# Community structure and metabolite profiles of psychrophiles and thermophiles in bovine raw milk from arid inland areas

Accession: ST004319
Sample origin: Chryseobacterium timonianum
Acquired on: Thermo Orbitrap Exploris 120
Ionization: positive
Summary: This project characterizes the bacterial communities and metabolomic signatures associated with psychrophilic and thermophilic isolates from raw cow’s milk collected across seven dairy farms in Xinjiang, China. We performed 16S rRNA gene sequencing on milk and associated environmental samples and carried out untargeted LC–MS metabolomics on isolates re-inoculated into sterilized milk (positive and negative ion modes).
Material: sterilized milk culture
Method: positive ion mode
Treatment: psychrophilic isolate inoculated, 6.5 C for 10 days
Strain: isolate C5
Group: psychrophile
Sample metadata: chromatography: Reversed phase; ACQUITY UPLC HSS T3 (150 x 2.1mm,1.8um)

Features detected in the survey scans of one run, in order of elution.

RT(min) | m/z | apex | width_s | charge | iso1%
5.75 | 445.2233 | 5.2e4 | 12 | - | -
5.75 | 517.9040 | 1.3e5 | 6 | 2 | 68
5.76 | 447.1989 | 2.7e5 | 2 | 1 | 23
5.76 | 256.3007 | 1.0e5 | 3 | - | -
5.76 | 371.3290 | 6.9e4 | 3 | - | -
5.77 | 452.1541 | 3.1e5 | 3 | 1 | 22
5.77 | 406.3303 | 2.6e5 | 28 | - | -
5.77 | 475.2302 | 1.5e5 | 3 | 1 | 36
5.77 | 219.1386 | 1.4e5 | 3 | - | -
5.78 | 338.2677 | 4.2e5 | 2 | 1 | 22
5.78 | 316.2856 | 2.7e5 | 3 | 1 | 18
5.78 | 427.2126 | 2.3e5 | 5 | 1 | 31
5.78 | 298.2749 | 1.6e5 | 2 | - | -
5.78 | 425.2157 | 5.0e4 | 10 | - | -
5.78 | 374.3640 | 2.3e5 | 3 | - | -
5.78 | 167.1071 | 8.0e4 | 4 | - | -
5.78 | 615.4564 | 5.6e4 | 6 | - | -
5.78 | 208.1703 | 5.3e4 | 2 | - | -
5.78 | 296.2957 | 5.2e4 | 2 | - | -
5.79 | 130.0502 | 2.4e5 | 93 | - | -
5.79 | 407.3030 | 1.3e5 | 3 | 1 | 25
5.79 | 361.2363 | 9.7e4 | 14 | - | -
5.79 | 463.3292 | 6.8e4 | 1 | - | -
5.79 | 476.3703 | 5.8e4 | 13 | - | -
5.79 | 330.2511 | 5.7e4 | 2 | - | -
5.79 | 471.2026 | 5.4e4 | 12 | - | -
5.79 | 186.9815 | 1.1e5 | 42 | - | -
5.79 | 847.3001 | 7.2e4 | 5 | - | -
5.79 | 579.5290 | 4.9e4 | 5 | - | -
5.80 | 796.5719 | 3.6e5 | 2 | 1 | 49
5.80 | 345.9395 | 3.6e5 | 8 | - | -
5.80 | 751.5132 | 3.2e5 | 2 | 1 | 52
5.80 | 414.2165 | 2.2e5 | 2 | - | -
5.80 | 387.1944 | 1.9e5 | 3 | - | -
5.80 | 558.2313 | 1.5e5 | 3 | - | -
5.80 | 476.3246 | 1.4e5 | 2 | 1 | 36
5.80 | 237.6062 | 1.4e5 | 2 | - | -
5.80 | 236.1070 | 1.2e5 | 2 | - | -
5.80 | 449.3497 | 1.1e5 | 2 | - | -
5.80 | 108.0231 | 7.9e4 | 20 | - | -
5.80 | 473.3196 | 7.7e4 | 18 | - | -
5.80 | 255.1962 | 7.4e4 | 4 | - | -
5.80 | 330.5014 | 6.6e4 | 6 | - | -
5.80 | 437.3132 | 6.3e4 | 1 | - | -
5.80 | 291.1954 | 6.2e4 | 5 | - | -
5.80 | 375.3674 | 5.5e4 | 3 | - | -
5.80 | 293.2118 | 5.5e4 | 9 | - | -
5.80 | 104.1073 | 5.3e4 | 2 | - | -
5.80 | 499.3408 | 5.0e4 | 2 | - | -
5.80 | 337.2370 | 4.8e4 | 3 | - | -
5.80 | 434.3132 | 4.7e4 | 2 | - | -
5.80 | 563.1863 | 3.6e5 | 3 | 1 | 31
5.80 | 801.3600 | 1.5e5 | 2 | - | -
5.80 | 412.4160 | 9.5e4 | 2 | - | -
5.80 | 181.0864 | 9.4e4 | 3 | - | -
5.80 | 466.2308 | 8.7e4 | 2 | - | -
5.80 | 429.3735 | 6.8e4 | 3 | - | -
5.80 | 478.8479 | 6.3e4 | 12 | - | -
5.80 | 304.2854 | 5.9e4 | 12 | - | -
5.80 | 195.1385 | 5.5e4 | 7 | - | -
5.81 | 372.0989 | 2.8e5 | 3 | 1 | 24
5.81 | 439.2135 | 2.0e5 | 2 | 1 | 33
5.81 | 131.5338 | 1.8e5 | 23 | - | -
5.81 | 358.3325 | 1.3e5 | 3 | 1 | 36
5.81 | 409.1763 | 1.2e5 | 2 | - | -
5.81 | 322.1326 | 1.2e5 | 3 | - | -
5.81 | 442.0813 | 1.1e5 | 2 | - | -
5.81 | 829.2242 | 9.5e4 | 1 | - | -
5.81 | 586.2623 | 7.6e4 | 4 | - | -
5.81 | 375.2176 | 7.6e4 | 3 | - | -
5.81 | 184.0020 | 7.2e4 | 25 | - | -
5.81 | 666.9929 | 6.5e4 | 6 | - | -
5.81 | 690.9819 | 6.5e4 | 6 | - | -
5.81 | 687.2038 | 6.1e4 | 4 | - | -
5.81 | 704.5219 | 4.7e4 | 7 | - | -
5.81 | 302.1219 | 2.9e5 | 2 | 1 | 22
5.81 | 779.3776 | 7.0e4 | 1 | - | -
5.81 | 740.5241 | 6.2e4 | 11 | - | -
5.81 | 888.5734 | 6.0e4 | 5 | - | -
5.81 | 570.4585 | 5.2e4 | 5 | - | -
5.81 | 475.3461 | 4.8e4 | 2 | - | -
5.82 | 347.1712 | 1.6e5 | 3 | - | -
5.82 | 277.1787 | 1.1e5 | 5 | - | -
5.82 | 657.2744 | 1.1e5 | 3 | - | -
5.82 | 409.2018 | 5.2e4 | 2 | - | -
5.82 | 852.5534 | 4.9e4 | 2 | - | -
5.82 | 369.1533 | 1.0e5 | 3 | - | -
5.82 | 259.1544 | 7.5e4 | 2 | - | -
5.82 | 323.4932 | 7.1e4 | 3 | - | -
5.82 | 449.1831 | 5.9e4 | 2 | - | -
5.83 | 924.5347 | 1.3e5 | 8 | - | -
5.83 | 437.2996 | 1.2e5 | 2 | - | -
5.83 | 498.3832 | 6.1e4 | 14 | - | -
5.83 | 457.4009 | 6.0e4 | 2 | - | -
5.83 | 261.1817 | 5.1e4 | 1 | - | -
5.83 | 209.1542 | 2.0e5 | 3 | - | -
5.83 | 359.2417 | 4.9e4 | 7 | - | -
5.83 | 392.8436 | 4.7e4 | 4 | - | -
5.84 | 840.3122 | 1.8e5 | 2 | 1 | 48
5.84 | 422.2339 | 1.3e5 | 3 | - | -
5.84 | 505.3088 | 5.5e4 | 2 | - | -
5.84 | 398.3273 | 6.1e4 | 2 | - | -
5.84 | 103.9559 | 4.8e4 | 10 | - | -
5.85 | 135.0807 | 3.0e5 | 1 | - | -
5.85 | 473.2660 | 2.0e5 | 3 | 1 | 31
5.85 | 369.2184 | 1.4e5 | 2 | - | -
5.85 | 554.2740 | 1.1e5 | 5 | - | -
5.85 | 208.0159 | 9.8e4 | 20 | - | -
5.85 | 100.5130 | 9.6e4 | 7 | - | -
5.85 | 463.2793 | 7.7e4 | 3 | - | -
5.85 | 101.5089 | 7.3e4 | 25 | - | -
5.85 | 471.3475 | 7.0e4 | 3 | - | -
5.85 | 812.4476 | 6.5e4 | 1 | - | -
5.85 | 747.2428 | 6.2e4 | 2 | - | -
5.85 | 515.1372 | 6.1e4 | 3 | - | -
5.85 | 165.9914 | 6.0e4 | 22 | - | -
5.85 | 486.2863 | 5.5e4 | 2 | - | -
5.85 | 539.1650 | 5.0e4 | 3 | - | -
5.85 | 867.3735 | 2.8e5 | 2 | 1 | 64
5.85 | 119.0836 | 2.5e5 | 2 | - | -
5.85 | 446.2549 | 1.7e5 | 3 | 1 | 26
5.85 | 235.0696 | 1.3e5 | 3 | - | -
5.85 | 165.0762 | 1.2e5 | 3 | - | -
5.85 | 257.0824 | 1.1e5 | 3 | - | -
5.85 | 476.2657 | 8.5e4 | 3 | - | -
5.85 | 280.0976 | 6.6e4 | 5 | - | -
5.85 | 510.1361 | 6.4e4 | 2 | - | -
5.85 | 500.8612 | 5.2e4 | 10 | - | -
5.86 | 426.4320 | 1.3e5 | 3 | - | -
5.86 | 299.1498 | 1.3e5 | 3 | - | -
5.86 | 593.4434 | 1.0e5 | 5 | - | -
5.86 | 672.4295 | 9.4e4 | 3 | - | -
5.86 | 531.2759 | 8.3e4 | 1 | - | -
5.86 | 476.3702 | 6.9e4 | 6 | - | -
5.86 | 847.4993 | 6.0e4 | 2 | - | -
5.86 | 700.5586 | 5.5e4 | 11 | - | -
5.86 | 414.4320 | 5.5e4 | 2 | - | -
5.86 | 401.2904 | 5.1e4 | 5 | - | -
5.86 | 397.2020 | 4.1e5 | 3 | - | -
5.86 | 458.2550 | 3.0e5 | 3 | 1 | 30
5.86 | 295.1183 | 2.9e5 | 3 | - | -
5.86 | 483.2505 | 8.7e4 | 3 | - | -
5.86 | 488.3019 | 8.0e4 | 3 | - | -
5.86 | 154.9673 | 5.3e4 | 1 | - | -
5.86 | 300.3271 | 5.1e4 | 2 | - | -
5.86 | 338.3561 | 5.0e4 | 2 | - | -
5.86 | 293.2111 | 4.8e4 | 2 | - | -
5.87 | 454.2239 | 2.7e5 | 2 | 1 | 35
5.87 | 390.3590 | 2.2e5 | 2 | - | -
5.87 | 306.2438 | 2.1e5 | 2 | - | -
5.87 | 237.1856 | 1.5e5 | 3 | - | -
5.87 | 571.9324 | 1.2e5 | 2 | - | -
5.87 | 255.5831 | 1.1e5 | 2 | - | -
5.87 | 236.0700 | 7.9e4 | 2 | - | -
5.87 | 310.3116 | 6.6e4 | 6 | - | -
5.87 | 704.5807 | 6.0e4 | 12 | - | -
5.87 | 515.2769 | 1.6e5 | 3 | - | -
5.87 | 439.3907 | 1.1e5 | 2 | - | -
5.87 | 668.9686 | 7.8e4 | 3 | - | -
5.87 | 155.9751 | 7.5e4 | 7 | - | -
5.87 | 611.3932 | 7.4e4 | 2 | - | -
5.87 | 689.0068 | 7.0e4 | 2 | - | -
5.87 | 711.0186 | 6.2e4 | 2 | - | -
5.87 | 337.2372 | 5.8e4 | 7 | - | -
5.87 | 273.1127 | 5.7e4 | 2 | - | -
5.87 | 282.2798 | 5.6e4 | 3 | - | -
5.87 | 487.3000 | 4.9e4 | 2 | - | -
5.87 | 992.7860 | 1.0e5 | 2 | - | -
5.87 | 436.2130 | 7.5e4 | 3 | - | -
5.87 | 443.2078 | 6.6e4 | 5 | - | -
5.87 | 859.5352 | 6.0e4 | 20 | - | -
5.88 | 352.3198 | 1.5e5 | 3 | - | -
5.88 | 456.8348 | 9.6e4 | 6 | - | -
5.88 | 760.5397 | 8.0e4 | 1 | - | -
5.88 | 123.9647 | 6.4e4 | 23 | - | -
5.88 | 213.1141 | 5.8e4 | 34 | - | -
5.88 | 422.3123 | 2.7e5 | 3 | 1 | 32
5.88 | 281.2958 | 1.9e5 | 3 | 1 | 33
5.88 | 383.3034 | 7.7e4 | 3 | - | -
5.88 | 418.2448 | 7.6e4 | 3 | - | -
5.88 | 203.1800 | 7.0e4 | 8 | - | -
5.88 | 414.3076 | 7.0e4 | 2 | - | -
5.88 | 192.1389 | 6.1e4 | 3 | - | -
5.88 | 458.3340 | 5.6e4 | 2 | - | -
5.89 | 423.2003 | 2.5e5 | 2 | - | -
5.89 | 396.3460 | 1.5e5 | 2 | - | -
5.89 | 292.2281 | 1.4e5 | 3 | - | -
5.89 | 132.5315 | 8.2e4 | 12 | - | -
5.89 | 373.2574 | 8.0e4 | 3 | - | -
5.89 | 666.4902 | 7.0e4 | 5 | - | -
5.89 | 419.2622 | 6.4e4 | 2 | - | -
5.89 | 383.6157 | 6.4e4 | 2 | - | -
5.89 | 401.2181 | 5.6e4 | 3 | - | -
5.89 | 471.2027 | 5.4e4 | 4 | - | -
5.89 | 491.3751 | 4.9e4 | 2 | - | -
5.89 | 700.5170 | 1.9e5 | 2 | 1 | 67
5.89 | 295.1911 | 1.4e5 | 3 | - | -
5.89 | 415.3182 | 1.1e5 | 2 | - | -
5.89 | 412.3801 | 6.6e4 | 2 | - | -
5.89 | 418.3904 | 6.6e4 | 2 | - | -
5.90 | 278.2100 | 4.4e5 | 4 | 1 | 17
5.90 | 113.0600 | 1.9e5 | 5 | - | -
5.90 | 395.1689 | 8.0e4 | 3 | - | -
5.90 | 239.2014 | 7.4e4 | 6 | - | -
5.90 | 315.1214 | 6.8e4 | 3 | - | -
5.90 | 423.2754 | 6.0e4 | 2 | - | -
5.90 | 165.9915 | 5.6e4 | 10 | - | -
5.90 | 349.0071 | 1.7e5 | 2 | - | -
5.90 | 347.0103 | 1.4e5 | 3 | - | -
5.90 | 392.8435 | 7.0e4 | 4 | - | -
5.90 | 748.6211 | 5.5e4 | 4 | - | -
5.91 | 318.1920 | 2.8e5 | 5 | - | -
5.91 | 221.1906 | 6.3e4 | 6 | - | -
5.91 | 333.2054 | 5.0e4 | 3 | - | -
5.91 | 417.3377 | 3.1e5 | 3 | 1 | 30
5.91 | 419.3148 | 1.8e5 | 3 | 2 | 77
5.91 | 252.1238 | 1.7e5 | 3 | - | -
5.91 | 301.1655 | 1.5e5 | 5 | - | -
5.91 | 408.3099 | 7.7e4 | 10 | - | -
5.91 | 211.1699 | 5.0e4 | 5 | - | -
5.91 | 746.5697 | 4.8e4 | 2 | - | -
5.92 | 374.3429 | 1.1e5 | 25 | - | -
5.92 | 477.3685 | 6.0e4 | 3 | - | -
5.92 | 424.2134 | 2.5e5 | 2 | - | -
5.92 | 477.2651 | 9.4e4 | 3 | - | -
5.92 | 516.2737 | 7.2e4 | 2 | - | -
5.92 | 267.1963 | 5.9e4 | 5 | - | -
5.92 | 126.0553 | 5.2e4 | 4 | - | -
5.93 | 446.1951 | 2.6e5 | 2 | 1 | 27
5.93 | 253.1443 | 1.5e5 | 2 | - | -
5.93 | 425.2163 | 1.3e5 | 4 | - | -
5.93 | 407.3333 | 6.4e4 | 4 | - | -
5.93 | 355.0712 | 6.3e4 | 5 | - | -
5.93 | 251.2013 | 5.9e4 | 8 | - | -
5.93 | 669.4713 | 5.1e4 | 2 | - | -
5.93 | 479.3504 | 4.7e4 | 2 | - | -
5.93 | 290.2100 | 3.6e5 | 2 | 1 | 16
5.93 | 251.1650 | 1.4e5 | 3 | - | -
5.94 | 268.2280 | 3.1e5 | 3 | 1 | 23
5.94 | 577.2024 | 1.0e5 | 3 | - | -
5.94 | 401.2907 | 5.2e4 | 3 | - | -
5.94 | 439.2148 | 1.5e5 | 2 | 1 | 37
5.94 | 689.0060 | 6.9e4 | 12 | - | -
5.94 | 286.2750 | 5.5e4 | 3 | - | -
5.94 | 600.2782 | 5.2e4 | 2 | - | -
5.94 | 806.5735 | 5.2e4 | 4 | - | -
5.95 | 751.6212 | 2.9e5 | 3 | 1 | 46
5.95 | 568.1596 | 1.2e5 | 2 | - | -
5.95 | 572.2472 | 8.8e4 | 3 | - | -
5.95 | 546.1774 | 8.1e4 | 2 | - | -
5.95 | 987.4072 | 7.7e4 | 2 | 1 | 57
5.95 | 726.2414 | 7.4e4 | 2 | - | -
5.95 | 316.1088 | 7.2e4 | 1 | - | -
5.95 | 690.9822 | 6.3e4 | 9 | - | -
5.95 | 143.0343 | 5.4e4 | 5 | - | -
5.95 | 361.2366 | 5.4e4 | 3 | - | -
5.95 | 596.4233 | 5.1e4 | 6 | - | -
5.95 | 303.1347 | 1.9e5 | 2 | - | -
5.95 | 731.1969 | 1.4e5 | 3 | 1 | 50
5.95 | 347.2569 | 1.2e5 | 4 | - | -
5.95 | 431.3258 | 6.6e4 | 5 | - | -
5.95 | 711.3097 | 6.3e4 | 3 | - | -
5.95 | 277.1795 | 4.8e4 | 8 | - | -
5.95 | 274.0806 | 4.8e4 | 2 | - | -
5.96 | 358.3327 | 3.5e5 | 3 | 1 | 22
5.96 | 389.2336 | 3.4e5 | 3 | 1 | 25
5.96 | 688.2344 | 1.4e5 | 3 | - | -
5.96 | 106.0866 | 7.6e4 | 2 | - | -
5.96 | 683.2789 | 7.3e4 | 3 | - | -
5.96 | 666.4909 | 6.1e4 | 3 | - | -
5.96 | 329.2311 | 5.1e4 | 2 | - | -
5.96 | 209.1906 | 3.5e5 | 4 | 1 | 14
5.96 | 411.2158 | 2.1e5 | 3 | 1 | 28
5.96 | 724.4414 | 1.8e5 | 2 | 1 | 46
5.96 | 250.2173 | 9.2e4 | 4 | - | -
5.96 | 743.3114 | 6.3e4 | 2 | - | -
5.96 | 715.4306 | 6.0e4 | 7 | - | -
5.96 | 421.2024 | 5.6e4 | 7 | - | -
5.96 | 513.3567 | 5.6e4 | 3 | - | -
5.96 | 745.5579 | 5.1e4 | 3 | - | -
5.96 | 406.0731 | 5.0e4 | 2 | - | -
5.96 | 172.1701 | 5.0e4 | 3 | - | -
5.97 | 191.1800 | 1.3e5 | 5 | - | -
5.97 | 281.1391 | 1.3e5 | 2 | - | -
5.97 | 300.3270 | 6.9e4 | 7 | - | -
5.97 | 738.3564 | 5.7e4 | 1 | - | -
5.97 | 392.3150 | 5.5e4 | 4 | - | -
5.97 | 439.1991 | 2.0e5 | 2 | - | -
5.97 | 119.0859 | 1.4e5 | 2 | - | -
5.97 | 135.0808 | 9.4e4 | 3 | - | -
5.97 | 295.1185 | 6.7e4 | 2 | - | -
5.97 | 354.2632 | 6.4e4 | 3 | - | -
5.97 | 462.2767 | 6.0e4 | 1 | - | -
5.97 | 113.0349 | 5.6e4 | 11 | - | -
5.97 | 689.2376 | 5.2e4 | 3 | - | -
5.97 | 498.3829 | 4.8e4 | 3 | - | -
5.98 | 453.1690 | 1.7e5 | 3 | 1 | 26
5.98 | 191.1437 | 1.5e5 | 3 | - | -
5.98 | 421.2504 | 1.5e5 | 4 | 1 | 42
5.98 | 186.1858 | 1.2e5 | 2 | - | -
5.98 | 269.2118 | 5.4e4 | 10 | - | -
5.98 | 135.1172 | 5.0e4 | 4 | - | -
5.98 | 491.3753 | 4.8e4 | 3 | - | -
5.98 | 391.2004 | 3.9e5 | 2 | 1 | 27
5.98 | 372.3485 | 3.2e5 | 3 | 1 | 22
5.98 | 369.2182 | 2.5e5 | 2 | 1 | 23
5.98 | 149.0600 | 1.7e5 | 2 | - | -
5.98 | 414.2765 | 1.7e5 | 2 | 1 | 27
5.98 | 140.0685 | 1.6e5 | 19 | - | -
5.98 | 388.3435 | 1.4e5 | 5 | - | -
5.98 | 410.3259 | 8.3e4 | 4 | - | -
5.98 | 544.4079 | 7.4e4 | 1 | - | -
5.98 | 570.4594 | 5.7e4 | 3 | - | -
5.98 | 128.0710 | 5.6e4 | 12 | - | -
5.98 | 110.0087 | 5.4e4 | 3 | - | -
5.98 | 835.6679 | 5.4e4 | 5 | - | -
5.98 | 656.6205 | 5.2e4 | 7 | - | -
5.98 | 748.6217 | 5.0e4 | 1 | - | -
5.98 | 456.2110 | 4.8e4 | 2 | - | -
5.99 | 234.1628 | 1.4e5 | 2 | - | -
5.99 | 594.1601 | 6.2e4 | 7 | - | -
5.99 | 666.5091 | 5.1e4 | 4 | - | -
5.99 | 312.3272 | 2.2e5 | 5 | 1 | 22
5.99 | 176.9724 | 5.6e4 | 3 | - | -
6.00 | 235.1337 | 2.3e5 | 4 | - | -
6.00 | 257.1157 | 1.6e5 | 4 | - | -
6.00 | 398.3275 | 1.2e5 | 4 | 2 | 55
6.00 | 278.2487 | 1.1e5 | 5 | - | -
6.00 | 500.3812 | 9.3e4 | 3 | - | -
6.00 | 669.4714 | 6.2e4 | 9 | - | -
6.00 | 269.1659 | 1.1e5 | 2 | - | -
6.00 | 180.1389 | 9.1e4 | 2 | - | -
6.00 | 318.2414 | 8.6e4 | 3 | - | -
6.00 | 456.3547 | 8.1e4 | 3 | - | -
6.00 | 292.2260 | 5.8e4 | 4 | - | -
6.00 | 449.2526 | 5.3e4 | 4 | - | -
6.00 | 808.5828 | 4.8e4 | 5 | - | -
6.00 | 280.0977 | 4.7e4 | 1 | - | -
6.01 | 426.3230 | 1.8e5 | 3 | 2 | 42
6.01 | 448.3362 | 7.3e4 | 5 | 2 | 64
6.01 | 285.2048 | 6.5e4 | 2 | - | -
6.01 | 132.5316 | 6.5e4 | 2 | - | -
6.01 | 412.3285 | 6.4e4 | 2 | - | -
6.01 | 290.2852 | 6.0e4 | 3 | - | -
6.01 | 540.9046 | 5.2e4 | 9 | - | -
6.01 | 764.5271 | 6.1e4 | 3 | - | -
6.01 | 329.2311 | 6.1e4 | 2 | - | -
6.02 | 219.1751 | 2.0e5 | 5 | - | -
6.02 | 402.3592 | 3.4e5 | 3 | 1 | 18
6.02 | 344.2805 | 1.1e5 | 3 | - | -
6.02 | 342.1437 | 9.2e4 | 2 | - | -
6.02 | 250.0831 | 7.5e4 | 1 | - | -
6.02 | 352.2294 | 7.0e4 | 2 | - | -
6.02 | 289.1082 | 5.9e4 | 2 | - | -
6.02 | 320.2594 | 1.6e5 | 2 | - | -
6.02 | 259.1677 | 1.1e5 | 2 | - | -
6.02 | 355.0712 | 8.8e4 | 3 | - | -
6.02 | 197.1543 | 6.3e4 | 6 | - | -
6.02 | 314.3429 | 6.2e4 | 5 | - | -
6.02 | 748.6214 | 4.8e4 | 2 | - | -
6.03 | 360.2524 | 7.9e4 | 3 | - | -
6.03 | 666.4914 | 7.1e4 | 4 | - | -
6.03 | 100.5130 | 6.7e4 | 3 | - | -
6.03 | 108.0231 | 4.8e4 | 5 | - | -
6.03 | 268.3008 | 9.9e4 | 3 | - | -
6.03 | 258.2799 | 9.5e4 | 9 | - | -
6.03 | 395.1699 | 9.1e4 | 2 | - | -
6.03 | 647.3916 | 6.9e4 | 2 | - | -
6.03 | 471.2029 | 5.9e4 | 7 | - | -
6.03 | 526.2949 | 5.2e4 | 4 | - | -
6.03 | 633.3051 | 5.0e4 | 5 | - | -
6.04 | 408.3322 | 6.6e4 | 3 | - | -
6.04 | 334.2753 | 6.4e4 | 5 | - | -
6.04 | 572.3824 | 6.2e4 | 1 | - | -
6.04 | 129.1278 | 1.9e5 | 3 | - | -
6.04 | 243.1387 | 1.4e5 | 2 | - | -
6.04 | 111.1172 | 1.2e5 | 3 | - | -
6.04 | 203.1800 | 1.1e5 | 3 | - | -
6.04 | 451.2114 | 8.8e4 | 4 | - | -
6.04 | 261.1493 | 6.9e4 | 2 | - | -
6.04 | 594.3647 | 6.7e4 | 3 | - | -
6.04 | 754.4672 | 6.1e4 | 3 | - | -
6.04 | 109.1015 | 5.5e4 | 4 | - | -
6.05 | 344.3535 | 3.5e5 | 3 | 1 | 23
6.05 | 341.1581 | 1.1e5 | 2 | - | -
6.05 | 345.2416 | 8.9e4 | 3 | - | -
6.05 | 300.2906 | 8.2e4 | 6 | - | -
6.05 | 355.2106 | 6.2e4 | 3 | - | -
6.05 | 230.1406 | 6.0e4 | 10 | - | -
6.05 | 473.3202 | 5.4e4 | 2 | - | -
6.05 | 265.1806 | 5.0e4 | 2 | - | -
6.05 | 919.7377 | 4.7e4 | 3 | - | -
6.05 | 244.2279 | 3.5e5 | 2 | - | -
6.05 | 358.3694 | 2.0e5 | 4 | 1 | 25
6.05 | 337.2366 | 9.4e4 | 5 | - | -
6.05 | 281.2485 | 6.1e4 | 5 | - | -
6.06 | 253.1629 | 4.4e5 | 3 | 1 | 18
6.06 | 593.9456 | 6.5e4 | 16 | - | -
6.06 | 539.1654 | 5.9e4 | 12 | - | -
6.06 | 302.2700 | 4.5e5 | 5 | - | -
